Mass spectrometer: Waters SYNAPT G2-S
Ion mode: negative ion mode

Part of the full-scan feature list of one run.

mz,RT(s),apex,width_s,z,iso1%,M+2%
645.4506,717,1.4e2,48,-,-,-
722.5147,722,6.5e2,33,-,-,-
718.5422,722,4.1e2,16,1,42,-
816.5599,722,4.1e2,20,-,-,-
789.5370,722,2.8e2,44,-,-,-
409.3086,722,2.1e2,31,-,-,-
455.2970,722,1.6e2,16,-,-,-
760.5292,722,1.3e2,24,-,-,-
792.4944,726,1.1e2,59,-,-,-
106.0048,730,2.2e2,28,-,-,-
820.5676,730,2.1e2,20,-,-,-
351.1858,730,1.2e2,28,-,-,-
745.5660,734,3.9e2,15,-,-,-
775.5481,734,2.7e2,28,-,-,-
278.1885,734,8.1e1,23,-,-,-
618.9612,738,3.5e2,23,-,-,-
662.9537,738,3.4e2,20,-,-,-
434.3041,738,2.8e2,48,-,-,-
391.2530,738,2.7e2,77,-,-,-
764.4858,738,2.7e2,52,-,-,-
353.2027,742,3.8e2,36,-,-,-
480.3100,742,1.8e2,72,-,-,-
846.5848,742,1.2e2,31,-,-,-
300.9952,742,6.7e1,20,-,-,-
682.5924,745,6.5e2,15,-,-,-
433.2992,745,5.2e2,51,-,-,-
239.0715,745,2.6e2,36,-,-,-
775.5549,745,2.4e2,31,-,-,-
325.8536,745,2.2e2,24,-,-,-
475.3792,745,2.0e2,31,-,-,-
319.1974,745,1.0e2,35,-,-,-
135.8948,745,9.4e1,36,-,-,-
391.2894,750,7.0e2,36,1,38,-
307.2217,750,5.5e2,28,-,-,-
709.6126,750,3.9e2,20,-,-,-
475.3481,750,3.4e2,36,-,-,-
434.2366,750,2.8e2,28,-,-,-
475.3856,750,2.7e2,39,-,-,-
325.8014,750,1.3e2,28,-,-,-
293.1971,753,4.4e2,52,-,-,-
197.0278,753,3.9e2,59,-,-,-
312.1723,753,3.4e2,64,-,-,-
684.5923,753,3.2e2,16,-,-,-
308.2159,753,3.1e2,44,-,-,-
303.2330,753,2.1e2,44,-,-,-
775.5986,753,1.8e2,33,-,-,-
291.0919,753,1.6e2,20,-,-,-
764.4966,758,3.8e2,24,-,-,-
297.1534,758,2.8e2,28,-,-,-
829.5177,758,2.7e2,35,-,-,-
842.5202,758,1.5e2,28,-,-,-
765.4976,762,4.5e2,33,-,-,-
836.5301,762,4.0e2,36,-,-,-
235.0999,762,3.4e2,36,-,-,-
693.4486,762,2.5e2,31,-,-,-
491.3422,762,2.4e2,36,-,-,-
342.0088,762,1.9e2,44,-,-,-
377.2750,762,1.7e2,28,-,-,-
218.9869,762,1.3e2,43,-,-,-
832.5155,766,5.8e2,36,-,-,-
378.2342,766,4.7e2,24,-,-,-
128.9284,766,4.4e2,41,-,-,-
347.2260,766,2.5e2,20,-,-,-
517.3964,766,2.2e2,51,-,-,-
493.3733,766,1.1e2,24,-,-,-
559.4414,766,1.1e2,71,-,-,-
423.2240,770,6.0e2,23,-,-,-
461.3695,770,4.3e2,23,-,-,-
363.2218,770,4.0e2,20,-,-,-
493.3382,770,3.0e2,40,-,-,-
468.3170,770,2.9e2,23,-,-,-
822.6003,770,2.8e2,33,-,-,-
728.5263,770,2.7e2,24,-,-,-
339.8608,773,3.7e2,33,-,-,-
351.2014,773,2.8e2,36,-,-,-
645.4554,773,1.9e2,44,-,-,-
803.5797,773,1.8e2,31,-,-,-
117.9283,773,1.7e2,33,-,-,-
820.5881,773,1.6e2,33,-,-,-
784.5209,773,1.6e2,71,-,-,-
842.5056,778,4.2e2,41,-,-,-
339.6129,778,2.8e2,25,-,-,-
337.0295,778,2.5e2,68,-,-,-
353.1974,778,2.3e2,49,-,-,-
187.0983,778,2.3e2,40,-,-,-
225.0609,778,2.2e2,28,-,-,-
297.2440,778,2.0e2,44,-,-,-
670.4545,778,1.6e2,36,-,-,-
339.9429,781,7.1e2,21,-,-,-
339.8021,781,5.2e2,25,-,-,-
339.9065,781,3.8e2,25,-,-,-
339.7579,781,3.7e2,31,-,-,-
339.9820,781,3.6e2,16,-,-,-
339.7892,781,3.2e2,21,-,-,-
340.0003,781,3.2e2,25,-,-,-
339.5687,781,2.4e2,20,-,-,-
271.2291,781,1.6e2,48,-,-,-
339.9278,786,5.6e2,35,-,-,-
339.8374,786,5.6e2,25,-,-,-
119.0504,786,5.2e2,25,-,-,-
339.7681,786,3.7e2,36,-,-,-
339.4983,786,3.0e2,21,-,-,-
339.8793,786,3.0e2,44,-,-,-
339.6586,786,2.9e2,28,-,-,-
339.9148,790,6.6e2,20,-,-,-
749.4374,790,5.4e2,13,-,-,-
339.8277,790,5.1e2,35,-,-,-
339.8700,790,4.7e2,25,-,-,-
339.7793,790,4.6e2,25,-,-,-
339.8118,790,3.7e2,25,-,-,-
339.2483,790,3.7e2,16,-,-,-
468.3016,790,3.2e2,48,-,-,-
339.6854,790,3.2e2,25,3,96,-
465.3417,790,3.1e2,16,-,-,-
187.0072,790,3.0e2,28,-,-,-
339.9713,790,2.9e2,20,-,-,-
764.4864,790,2.4e2,28,-,-,-
786.5104,794,7.0e2,37,1,55,-
493.2632,794,6.0e2,23,-,-,-
351.2248,794,4.1e2,28,-,-,-
309.1745,794,4.1e2,71,-,-,-
141.9233,794,3.8e2,15,-,-,-
377.2367,794,3.5e2,20,-,-,-
251.0532,794,2.8e2,59,-,-,-
533.2929,794,2.8e2,16,-,-,-
477.3309,794,2.5e2,28,-,-,-
837.4922,794,2.2e2,15,-,-,-
746.5723,798,6.1e2,12,-,-,-
473.2828,798,5.1e2,15,1,44,-
790.6013,798,3.1e2,35,-,-,-
722.5133,801,6.7e2,29,-,-,-
799.6069,801,6.2e2,25,-,-,-
769.6227,801,5.8e2,24,-,-,-
776.5589,801,5.5e2,29,-,-,-
810.5701,801,4.6e2,29,-,-,-
756.5583,810,6.5e2,37,-,-,-
797.6571,810,6.4e2,25,1,72,-
752.5239,810,5.3e2,29,-,-,-
121.0297,810,4.2e2,24,-,-,-
564.3338,810,3.7e2,29,-,-,-
760.4930,815,7.1e2,22,-,-,-
102.9561,818,2.9e2,20,-,-,-
258.9166,823,5.7e2,36,-,-,-
206.9729,823,4.8e2,20,-,-,-
178.9774,823,2.1e2,33,-,-,-
398.8694,826,6.6e2,20,-,-,-
394.8922,826,6.1e2,25,-,-,-
324.8644,826,3.9e2,20,-,-,-
263.8666,830,6.4e2,35,-,-,-
241.9011,830,4.5e2,52,-,-,-
407.8172,830,3.8e2,31,-,-,-
679.7657,830,2.5e2,25,-,-,-
498.7861,830,1.9e2,44,-,-,-
443.8313,835,5.4e2,31,-,-,-
375.8433,835,4.4e2,33,-,-,-
482.8134,835,3.2e2,28,-,-,-
469.8229,835,2.6e2,41,-,-,-
413.8355,835,1.9e2,21,-,-,-
556.8188,838,6.7e2,36,-,-,-
143.9354,838,6.3e2,52,-,-,-
233.9307,838,4.7e2,25,-,-,-
236.9290,838,3.8e2,59,-,-,-
379.8217,838,3.5e2,28,-,-,-
407.8134,838,3.5e2,31,-,-,-
559.7928,838,2.9e2,21,-,-,-
456.7923,838,2.5e2,33,-,-,-
507.7755,838,2.4e2,36,-,-,-
210.9495,838,2.0e2,43,-,-,-
395.8655,838,2.0e2,21,-,-,-
414.8296,838,1.7e2,28,-,-,-
598.8566,838,1.5e2,31,-,-,-
278.8544,843,5.8e2,40,-,-,-
398.8653,843,5.4e2,36,-,-,-
307.8900,843,4.7e2,40,-,-,-
185.8842,843,3.5e2,48,-,-,-
329.8383,843,3.5e2,33,-,-,-
618.7876,843,3.4e2,25,-,-,-
395.7808,843,3.4e2,20,-,-,-
318.8796,843,3.2e2,36,-,-,-
595.7022,843,3.0e2,61,-,-,-
644.7492,843,2.6e2,36,-,-,-
190.8731,843,2.5e2,28,-,-,-
260.8629,843,2.3e2,20,-,-,-
490.8114,843,1.7e2,33,-,-,-
152.9235,846,5.7e2,31,-,-,-
359.8715,846,5.5e2,56,-,-,-
191.9356,846,4.9e2,33,-,-,-
624.8052,846,4.1e2,71,-,-,-
346.8414,846,4.0e2,28,-,-,-
114.9888,846,3.4e2,35,-,-,-
279.8591,846,3.3e2,44,-,-,-
576.7618,846,3.3e2,56,-,-,-
439.8205,846,3.1e2,28,-,-,-
605.7586,846,3.0e2,44,-,-,-
506.7748,846,3.0e2,44,-,-,-
531.7602,846,2.9e2,36,-,-,-
491.8059,846,2.6e2,28,-,-,-
445.8327,846,2.4e2,48,-,-,-
298.8080,846,2.0e2,23,-,-,-
447.8081,846,1.9e2,28,-,-,-
